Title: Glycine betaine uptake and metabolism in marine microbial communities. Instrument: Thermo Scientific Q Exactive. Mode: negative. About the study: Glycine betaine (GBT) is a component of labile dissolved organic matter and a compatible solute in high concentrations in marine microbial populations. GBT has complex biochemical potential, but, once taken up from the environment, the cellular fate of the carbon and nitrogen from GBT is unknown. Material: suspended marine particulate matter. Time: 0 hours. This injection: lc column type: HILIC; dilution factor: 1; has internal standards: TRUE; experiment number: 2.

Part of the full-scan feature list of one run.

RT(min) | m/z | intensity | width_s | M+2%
8.36 | 214.0806 | 1.5e5 | 21 | -
8.36 | 284.2680 | 1.4e5 | 13 | -
8.36 | 72.0079 | 1.4e5 | 33 | -
8.37 | 90.9702 | 4.8e5 | 48 | -
8.37 | 215.7812 | 2.3e5 | 9 | -
8.37 | 257.7338 | 2.0e5 | 8 | -
8.39 | 121.0285 | 2.7e5 | 46 | -
8.39 | 213.7837 | 2.5e5 | 9 | -
8.39 | 348.8698 | 1.6e5 | 10 | -
8.41 | 109.0397 | 6.6e5 | 5 | -
8.41 | 105.0447 | 2.3e5 | 11 | -
8.41 | 81.0446 | 1.8e5 | 6 | -
8.41 | 111.0553 | 1.8e5 | 10 | -
8.41 | 99.0188 | 1.1e5 | 14 | -
8.42 | 61.9982 | 2.4e5 | 8 | -
8.44 | 60.8697 | 7.5e5 | 14 | -
8.44 | 138.8744 | 3.1e5 | 9 | -
8.44 | 136.8766 | 2.8e5 | 14 | -
8.45 | 123.9011 | 4.0e5 | 20 | -
8.45 | 228.0338 | 1.5e5 | 8 | -
8.47 | 61.0095 | 1.8e5 | 29 | -
8.47 | 284.2680 | 1.6e5 | 10 | -
8.48 | 131.0354 | 6.6e5 | 6 | -
8.48 | 136.0507 | 5.6e5 | 5 | -
8.48 | 145.0511 | 5.5e5 | 3 | -
8.48 | 82.0398 | 5.0e5 | 4 | -
8.48 | 135.8938 | 4.7e5 | 28 | -
8.48 | 171.0669 | 4.4e5 | 3 | -
8.48 | 163.0617 | 3.9e5 | 7 | -
8.48 | 150.0664 | 3.8e5 | 6 | -
8.48 | 147.0668 | 3.2e5 | 6 | -
8.48 | 60.9786 | 3.1e5 | 16 | -
8.48 | 249.9704 | 3.0e5 | 8 | -
8.48 | 118.0400 | 3.0e5 | 8 | -
8.48 | 120.0557 | 2.9e5 | 3 | -
8.48 | 346.8723 | 2.9e5 | 12 | -
8.48 | 132.8993 | 2.4e5 | 15 | -
8.48 | 124.0506 | 1.9e5 | 9 | -
8.48 | 137.8908 | 1.8e5 | 24 | -
8.48 | 115.0389 | 1.2e5 | 7 | -
8.52 | 169.8333 | 7.4e5 | 23 | -
8.52 | 74.9926 | 5.1e5 | 79 | -
8.52 | 171.8308 | 4.3e5 | 22 | -
8.52 | 213.0728 | 1.4e5 | 12 | -
8.52 | 173.8282 | 1.4e5 | 11 | -
8.52 | 129.0912 | 1.3e5 | 30 | -
8.55 | 167.8360 | 6.5e5 | 23 | -
8.55 | 182.9295 | 4.4e5 | 13 | -
8.55 | 61.0270 | 2.9e5 | 30 | -
8.55 | 184.9268 | 1.7e5 | 8 | -
8.55 | 208.0612 | 1.3e5 | 34 | -
8.58 | 145.0510 | 7.2e5 | 3 | -
8.58 | 91.0290 | 6.2e5 | 4 | -
8.58 | 65.0134 | 4.1e5 | 10 | -
8.58 | 82.0286 | 3.8e5 | 10 | -
8.58 | 111.0553 | 2.9e5 | 8 | -
8.58 | 100.0029 | 1.0e5 | 13 | -
8.58 | 125.8990 | 8.6e4 | 6 | -
8.60 | 177.8593 | 1.6e5 | 31 | -
8.60 | 194.9053 | 8.0e4 | 6 | -
8.62 | 228.0326 | 1.5e5 | 20 | -
8.62 | 74.9607 | 1.5e5 | 33 | -
8.62 | 95.9790 | 8.8e4 | 9 | -
8.63 | 164.0345 | 1.8e5 | 18 | -
8.63 | 174.8604 | 1.3e5 | 44 | -
8.63 | 60.9734 | 1.2e5 | 14 | -
8.65 | 164.8387 | 1.4e5 | 27 | -
8.65 | 180.0521 | 1.0e5 | 6 | -
8.66 | 156.9111 | 1.9e5 | 21 | -
8.66 | 89.0232 | 1.0e5 | 18 | -
8.68 | 178.8582 | 1.3e5 | 50 | -
8.68 | 81.0446 | 9.0e4 | 8 | -
8.69 | 60.9667 | 7.4e5 | 21 | -
8.69 | 301.9363 | 1.2e5 | 8 | -
8.69 | 340.8977 | 9.1e4 | 8 | -
8.71 | 133.0146 | 1.8e5 | 16 | -
8.71 | 303.9334 | 1.6e5 | 12 | -
8.71 | 376.9702 | 1.3e5 | 13 | -
8.71 | 246.8065 | 9.9e4 | 8 | -
8.71 | 103.9978 | 8.8e4 | 31 | -
8.71 | 173.8280 | 6.8e4 | 10 | -
8.72 | 61.0016 | 7.4e5 | 6 | -
8.72 | 378.9672 | 2.2e5 | 11 | -
8.72 | 180.8590 | 1.9e5 | 54 | -
8.72 | 342.8952 | 1.6e5 | 13 | -
8.72 | 375.9689 | 1.4e5 | 8 | -
8.72 | 137.9396 | 7.4e4 | 9 | -
8.74 | 208.9343 | 3.9e5 | 18 | -
8.74 | 136.0120 | 1.7e5 | 9 | -
8.74 | 162.8417 | 1.6e5 | 31 | -
8.74 | 381.9656 | 1.2e5 | 8 | -
8.74 | 188.0152 | 1.1e5 | 14 | -
8.75 | 136.8621 | 3.0e5 | 78 | -
8.75 | 186.0183 | 2.8e5 | 15 | -
8.75 | 150.8858 | 1.7e5 | 28 | -
8.75 | 304.9334 | 1.6e5 | 8 | -
8.75 | 188.0924 | 1.3e5 | 30 | -
8.75 | 380.9644 | 1.2e5 | 10 | -
8.75 | 210.0592 | 1.2e5 | 14 | -
8.75 | 191.0128 | 1.2e5 | 12 | -
8.75 | 286.9121 | 1.1e5 | 18 | -
8.77 | 189.0157 | 3.1e5 | 15 | -
8.77 | 210.9313 | 1.5e5 | 16 | -
8.77 | 306.9308 | 1.5e5 | 12 | -
8.77 | 256.2364 | 1.3e5 | 13 | -
8.77 | 365.9711 | 1.2e5 | 8 | -
8.77 | 281.9388 | 1.1e5 | 9 | -
8.77 | 284.9365 | 1.0e5 | 10 | -
8.77 | 270.7983 | 1.0e5 | 19 | -
8.79 | 60.8697 | 6.4e5 | 7 | -
8.79 | 339.8976 | 1.3e5 | 11 | -
8.79 | 212.9478 | 9.0e4 | 23 | -
8.80 | 188.8474 | 1.2e5 | 12 | -
8.82 | 293.1762 | 1.6e5 | 39 | -
8.82 | 284.2680 | 8.6e4 | 24 | -
8.83 | 257.9392 | 1.7e5 | 13 | -
8.83 | 60.9792 | 1.7e5 | 21 | -
8.83 | 346.8913 | 7.7e4 | 14 | -
8.85 | 189.0774 | 1.3e5 | 21 | -
8.85 | 182.8561 | 1.1e5 | 21 | -
8.85 | 204.8249 | 1.0e5 | 20 | -
8.86 | 145.0511 | 4.9e5 | 4 | -
8.86 | 107.0434 | 2.8e5 | 6 | -
8.86 | 105.0447 | 2.6e5 | 6 | -
8.86 | 157.0511 | 2.6e5 | 7 | -
8.86 | 96.9210 | 2.4e5 | 65 | -
8.86 | 146.0715 | 9.6e4 | 31 | -
8.88 | 61.0167 | 7.2e5 | 5 | -
8.88 | 152.8828 | 1.7e5 | 23 | -
8.88 | 268.8012 | 1.3e5 | 27 | -
8.90 | 196.0643 | 1.2e5 | 26 | -
8.91 | 176.8583 | 1.2e5 | 32 | -
8.91 | 182.8610 | 9.1e4 | 47 | -
8.93 | 89.0232 | 7.9e4 | 17 | -
8.94 | 262.7841 | 6.9e4 | 7 | -
8.96 | 109.0397 | 5.9e5 | 30 | -
8.96 | 60.8697 | 5.8e5 | 13 | -
8.96 | 65.0132 | 5.1e5 | 6 | -
8.96 | 92.0243 | 4.5e5 | 6 | -
8.96 | 68.0130 | 3.8e5 | 7 | -
8.96 | 107.0240 | 2.1e5 | 7 | -
8.96 | 110.0348 | 2.0e5 | 7 | -
8.96 | 124.0506 | 1.7e5 | 13 | -
8.96 | 61.0367 | 1.3e5 | 21 | -
8.96 | 177.0773 | 1.2e5 | 11 | -
8.96 | 74.0235 | 1.1e5 | 20 | -
8.96 | 81.0446 | 1.1e5 | 28 | -
8.96 | 61.0058 | 1.0e5 | 9 | -
8.96 | 111.0189 | 8.9e4 | 24 | -
8.97 | 101.0233 | 8.1e4 | 25 | -
8.99 | 134.8641 | 5.5e5 | 80 | -
9.00 | 147.0667 | 1.7e5 | 10 | -
9.00 | 175.0618 | 1.4e5 | 7 | -
9.00 | 201.1128 | 1.1e5 | 9 | -
9.00 | 198.0780 | 1.1e5 | 11 | -
9.00 | 170.8326 | 7.1e4 | 7 | -
9.02 | 130.0401 | 4.2e5 | 5 | -
9.02 | 131.0354 | 4.0e5 | 7 | -
9.02 | 118.0400 | 2.6e5 | 11 | -
9.02 | 133.0509 | 2.1e5 | 6 | -
9.02 | 159.0668 | 2.1e5 | 21 | -
9.02 | 144.0558 | 1.2e5 | 7 | -
9.02 | 169.0976 | 8.6e4 | 6 | -
9.04 | 210.0591 | 1.1e5 | 17 | -
9.04 | 115.0390 | 8.6e4 | 12 | -
9.05 | 128.8996 | 1.3e5 | 6 | -
9.05 | 286.8803 | 8.7e4 | 12 | -
9.07 | 65.9972 | 1.1e5 | 22 | -
9.07 | 60.9732 | 8.0e4 | 18 | -
9.08 | 246.0573 | 3.1e5 | 66 | -
9.08 | 137.0347 | 1.1e5 | 23 | -
9.10 | 60.9794 | 1.5e5 | 8 | -
9.10 | 210.9312 | 6.2e4 | 10 | -
9.10 | 256.2365 | 6.2e4 | 21 | -
9.11 | 72.0079 | 8.4e4 | 16 | -
9.11 | 289.0699 | 8.2e4 | 14 | -
9.11 | 137.9396 | 6.3e4 | 35 | -
9.13 | 346.8723 | 6.6e4 | 8 | -
9.15 | 61.0165 | 4.5e5 | 16 | -
9.15 | 213.0728 | 9.1e4 | 15 | -
9.15 | 125.0346 | 7.0e4 | 38 | -
9.15 | 138.0663 | 6.7e4 | 13 | -
9.15 | 193.0500 | 6.0e4 | 7 | -
9.15 | 128.0342 | 4.9e4 | 12 | -
9.15 | 119.0241 | 4.3e4 | 8 | -
9.16 | 61.0173 | 2.4e5 | 6 | -
9.16 | 225.0894 | 9.4e4 | 6 | -
9.18 | 61.0270 | 1.4e5 | 18 | -
9.18 | 161.0459 | 6.9e4 | 7 | -
9.18 | 149.0459 | 6.8e4 | 7 | -
9.18 | 172.0622 | 6.8e4 | 11 | -
9.18 | 208.0615 | 4.5e4 | 11 | -
9.19 | 96.9764 | 1.1e5 | 27 | -
9.19 | 179.8597 | 6.7e4 | 7 | -
9.21 | 126.9025 | 1.5e5 | 24 | -
9.21 | 156.9970 | 7.7e4 | 7 | -
9.21 | 107.0371 | 7.0e4 | 16 | -
9.21 | 311.1695 | 4.8e4 | 7 | -
9.24 | 60.9834 | 5.4e5 | 13 | -
9.24 | 90.0086 | 1.2e5 | 9 | -
9.24 | 60.9577 | 8.0e4 | 8 | -
9.24 | 93.0082 | 6.7e4 | 10 | -
9.24 | 215.0677 | 4.7e4 | 8 | -
9.25 | 173.0817 | 1.2e5 | 22 | -
9.29 | 169.0975 | 4.0e4 | 6 | -
9.30 | 248.0533 | 1.3e5 | 45 | -
9.33 | 124.1209 | 8.1e4 | 11 | -
9.39 | 412.1479 | 9.9e4 | 13 | -
9.39 | 108.0192 | 8.4e4 | 11 | -
9.39 | 111.0553 | 6.1e4 | 20 | -
9.39 | 177.0775 | 5.9e4 | 7 | -
9.39 | 96.0080 | 5.3e4 | 14 | -
9.39 | 166.8346 | 4.0e4 | 9 | -
9.41 | 145.0511 | 4.0e5 | 5 | -
9.41 | 131.0353 | 2.3e5 | 5 | -
9.41 | 122.0349 | 1.6e5 | 6 | -
9.41 | 133.0510 | 1.5e5 | 4 | -
9.41 | 186.0780 | 1.3e5 | 9 | -
9.41 | 61.0035 | 7.7e4 | 6 | -
9.41 | 146.0714 | 6.1e4 | 16 | -
9.42 | 217.1079 | 1.0e5 | 12 | -
9.46 | 61.0015 | 3.1e5 | 6 | -
9.46 | 60.8697 | 2.3e5 | 7 | -
9.46 | 114.9351 | 1.3e5 | 5 | -
9.46 | 127.0754 | 8.9e4 | 12 | -
9.47 | 171.0659 | 2.8e5 | 15 | -
9.47 | 256.2365 | 4.8e4 | 10 | -
9.47 | 93.9596 | 3.4e4 | 8 | -
9.49 | 188.0924 | 9.3e4 | 17 | -
9.49 | 250.9764 | 8.8e4 | 18 | -
9.49 | 99.9690 | 8.0e4 | 26 | -
9.49 | 179.8597 | 5.2e4 | 13 | -
9.50 | 354.9863 | 3.6e4 | 4 | -
9.50 | 157.0116 | 3.3e4 | 11 | -
9.52 | 284.2681 | 4.6e4 | 8 | -
9.53 | 110.9249 | 5.0e5 | 57 | -
9.53 | 173.0461 | 6.4e4 | 10 | -
9.53 | 119.0240 | 5.2e4 | 16 | -
9.53 | 137.0346 | 3.9e4 | 11 | -
9.55 | 98.9729 | 1.3e5 | 50 | -
9.57 | 303.9800 | 1.0e5 | 15 | -
9.57 | 462.9899 | 8.6e4 | 11 | -
9.57 | 356.9834 | 7.7e4 | 10 | -
9.57 | 328.4848 | 4.8e4 | 14 | -
9.58 | 112.9845 | 2.0e5 | 50 | -
9.58 | 329.4831 | 8.6e4 | 10 | -
9.58 | 210.0783 | 6.4e4 | 9 | -
9.58 | 91.9656 | 5.2e4 | 9 | -
9.58 | 161.0459 | 4.8e4 | 6 | -
9.58 | 228.0891 | 3.8e4 | 7 | -
9.58 | 259.9362 | 3.6e4 | 5 | -
9.60 | 195.9757 | 4.7e5 | 15 | -
9.60 | 142.9720 | 3.9e5 | 14 | -
9.60 | 74.9390 | 3.0e5 | 17 | -
9.60 | 89.9685 | 2.1e5 | 20 | -
9.60 | 97.9720 | 1.8e5 | 41 | -
9.60 | 128.8996 | 1.2e5 | 30 | -
9.60 | 125.9454 | 1.0e5 | 14 | -
9.60 | 123.9483 | 1.0e5 | 14 | -
9.60 | 106.9216 | 6.2e4 | 10 | -
9.60 | 199.9699 | 6.0e4 | 10 | -
9.60 | 133.0590 | 4.0e4 | 6 | -
9.62 | 140.9749 | 4.1e5 | 14 | -
9.62 | 193.9787 | 3.7e5 | 14 | -
9.62 | 87.9715 | 3.6e5 | 16 | -
9.62 | 187.0970 | 2.7e5 | 11 | -
9.62 | 197.9728 | 2.3e5 | 14 | -
9.62 | 144.9690 | 1.8e5 | 17 | -
9.62 | 301.9827 | 1.6e5 | 12 | -
9.62 | 246.9823 | 8.7e4 | 17 | -
9.62 | 108.9187 | 7.3e4 | 12 | -
9.62 | 330.4813 | 6.1e4 | 6 | -
9.62 | 225.0892 | 5.6e4 | 8 | -
9.62 | 299.9857 | 5.5e4 | 13 | -
9.62 | 250.0490 | 4.5e4 | 15 | -
9.62 | 355.9848 | 4.3e4 | 8 | -
9.62 | 354.9861 | 3.4e4 | 4 | -
9.63 | 244.0827 | 2.7e5 | 13 | -
9.63 | 60.9735 | 5.4e4 | 6 | -
9.65 | 103.0137 | 4.6e4 | 7 | -
9.66 | 172.0622 | 7.4e4 | 11 | -
9.66 | 161.0825 | 4.6e4 | 16 | -
9.66 | 99.0077 | 4.5e4 | 17 | -
9.68 | 126.9026 | 2.0e5 | 26 | -
9.69 | 288.8774 | 6.2e4 | 30 | -
9.71 | 144.8688 | 6.2e5 | 10 | -
9.71 | 184.0068 | 4.5e5 | 94 | -
9.71 | 92.9588 | 3.3e5 | 11 | -
9.71 | 113.9228 | 7.6e4 | 29 | -
9.71 | 111.0189 | 5.9e4 | 17 | -
9.73 | 146.8659 | 4.9e5 | 63 | -
9.73 | 112.9220 | 4.5e5 | 42 | -
9.73 | 114.9193 | 1.3e5 | 38 | -
9.74 | 154.0171 | 6.8e5 | 7 | -
9.74 | 110.9249 | 5.1e5 | 11 | -
9.74 | 108.9364 | 1.7e5 | 4 | -
9.74 | 148.8629 | 1.6e5 | 61 | -
9.74 | 228.0284 | 1.3e5 | 8 | -
9.74 | 188.8475 | 1.0e5 | 4 | -
9.76 | 134.8826 | 7.4e5 | 8 | -
9.76 | 289.0698 | 2.4e5 | 7 | -
9.76 | 74.9607 | 1.4e5 | 8 | -
9.76 | 208.9344 | 1.3e5 | 8 | -
9.76 | 101.0233 | 1.1e5 | 6 | -
9.76 | 217.0295 | 1.0e5 | 5 | -
9.76 | 137.8908 | 1.0e5 | 7 | -
9.76 | 150.8858 | 8.0e4 | 4 | -
9.76 | 179.8596 | 6.9e4 | 7 | -
9.77 | 215.0326 | 3.0e5 | 9 | -
9.77 | 159.9047 | 2.6e5 | 6 | -
9.77 | 164.8386 | 2.0e5 | 5 | -
9.77 | 61.0264 | 1.5e5 | 8 | -
9.79 | 159.0665 | 1.9e5 | 5 | -
9.79 | 182.9295 | 1.9e5 | 3 | -
9.79 | 170.8326 | 1.1e5 | 8 | -
9.80 | 167.8360 | 7.1e5 | 5 | -
9.80 | 169.8333 | 6.5e5 | 6 | -
9.80 | 171.8308 | 4.2e5 | 5 | -
9.80 | 122.0349 | 1.2e5 | 15 | -
9.82 | 228.0249 | 2.2e5 | 15 | -
9.84 | 129.0912 | 1.3e5 | 18 | -
9.84 | 96.0551 | 7.6e4 | 8 | -
9.85 | 60.8696 | 7.5e5 | 13 | -
9.85 | 257.9394 | 2.1e5 | 6 | -
9.85 | 167.0124 | 1.7e5 | 23 | -
9.87 | 114.9352 | 2.4e5 | 56 | -
9.87 | 60.9734 | 2.1e5 | 6 | -
9.87 | 114.0185 | 1.8e5 | 23 | -
9.88 | 60.9797 | 7.6e5 | 5 | -
9.88 | 115.0754 | 3.6e5 | 25 | -
9.88 | 88.0028 | 1.5e5 | 55 | -
9.90 | 283.2645 | 3.6e5 | 54 | -
9.90 | 91.0209 | 2.9e5 | 52 | -
9.90 | 61.9982 | 1.9e5 | 19 | -
9.91 | 335.0500 | 2.3e5 | 9 | -
9.91 | 210.0590 | 1.7e5 | 13 | -
9.93 | 89.0232 | 1.1e5 | 15 | -
9.94 | 253.0931 | 7.1e5 | 12 | -
9.94 | 182.0314 | 4.9e5 | 11 | -
9.94 | 255.2332 | 4.5e5 | 113 | -
9.94 | 60.9787 | 1.5e5 | 9 | -
9.94 | 141.0006 | 1.1e5 | 10 | -
9.96 | 112.9982 | 2.6e5 | 79 | -
9.96 | 339.9045 | 2.0e5 | 70 | -
9.96 | 125.8988 | 1.8e5 | 50 | -
9.96 | 166.0126 | 1.4e5 | 5 | -
9.96 | 97.0396 | 1.2e5 | 6 | -
9.96 | 189.0025 | 1.1e5 | 6 | -
9.98 | 82.0286 | 3.4e5 | 6 | -
9.98 | 131.0354 | 3.3e5 | 7 | -
9.98 | 122.0348 | 3.2e5 | 6 | -
9.98 | 68.0130 | 3.1e5 | 9 | -
9.98 | 118.0400 | 3.1e5 | 5 | -
9.98 | 65.0133 | 2.8e5 | 20 | -
9.98 | 150.0664 | 2.5e5 | 7 | -
9.98 | 133.0510 | 2.3e5 | 11 | -
9.98 | 175.0618 | 2.2e5 | 21 | -
9.98 | 124.0506 | 2.1e5 | 10 | -
9.98 | 189.0774 | 1.9e5 | 5 | -
9.98 | 249.9703 | 1.7e5 | 76 | -
9.98 | 95.0240 | 1.6e5 | 16 | -
9.99 | 101.0233 | 1.5e5 | 20 | -
10.01 | 87.0440 | 3.7e5 | 70 | -
10.01 | 61.0265 | 2.8e5 | 17 | -
10.01 | 171.1383 | 2.1e5 | 33 | -
10.01 | 110.0349 | 2.0e5 | 6 | -
10.01 | 111.0552 | 1.6e5 | 8 | -
10.01 | 117.0182 | 1.4e5 | 24 | -
10.02 | 143.1068 | 2.5e5 | 34 | -
10.02 | 99.0189 | 1.6e5 | 25 | -
10.02 | 177.0775 | 1.6e5 | 8 | -
10.02 | 92.0494 | 1.5e5 | 30 | -
10.02 | 100.0393 | 1.5e5 | 12 | -
10.02 | 194.9053 | 1.1e5 | 7 | -
10.04 | 138.0187 | 1.9e5 | 33 | -
10.04 | 246.9299 | 1.9e5 | 48 | -
10.04 | 80.9156 | 1.8e5 | 98 | -
10.04 | 116.0060 | 1.4e5 | 10 | -
10.04 | 163.1171 | 1.1e5 | 6 | -
10.05 | 72.0079 | 1.4e5 | 16 | -
10.05 | 188.9537 | 9.8e4 | 7 | -
10.07 | 129.0183 | 4.4e5 | 15 | -
10.07 | 346.8720 | 2.1e5 | 31 | -
10.07 | 228.0271 | 2.0e5 | 22 | -
10.07 | 205.1593 | 2.0e5 | 22 | -
10.07 | 280.9057 | 1.1e5 | 7 | -
10.08 | 61.0167 | 6.0e5 | 9 | -
10.08 | 61.0359 | 3.7e5 | 54 | -
10.08 | 60.9792 | 3.2e5 | 19 | -
10.08 | 61.0100 | 1.8e5 | 5 | -
10.10 | 80.0106 | 1.7e5 | 54 | -
10.11 | 60.8697 | 7.6e5 | 12 | -
10.11 | 71.0127 | 5.7e5 | 16 | -
10.11 | 61.0269 | 2.8e5 | 24 | -
10.11 | 85.0283 | 2.1e5 | 16 | -
10.14 | 157.1226 | 3.8e5 | 44 | -
10.14 | 102.0549 | 1.7e5 | 45 | -
10.14 | 198.9556 | 1.5e5 | 18 | -
10.14 | 78.9176 | 1.3e5 | 8 | -
10.14 | 89.0232 | 1.0e5 | 10 | -
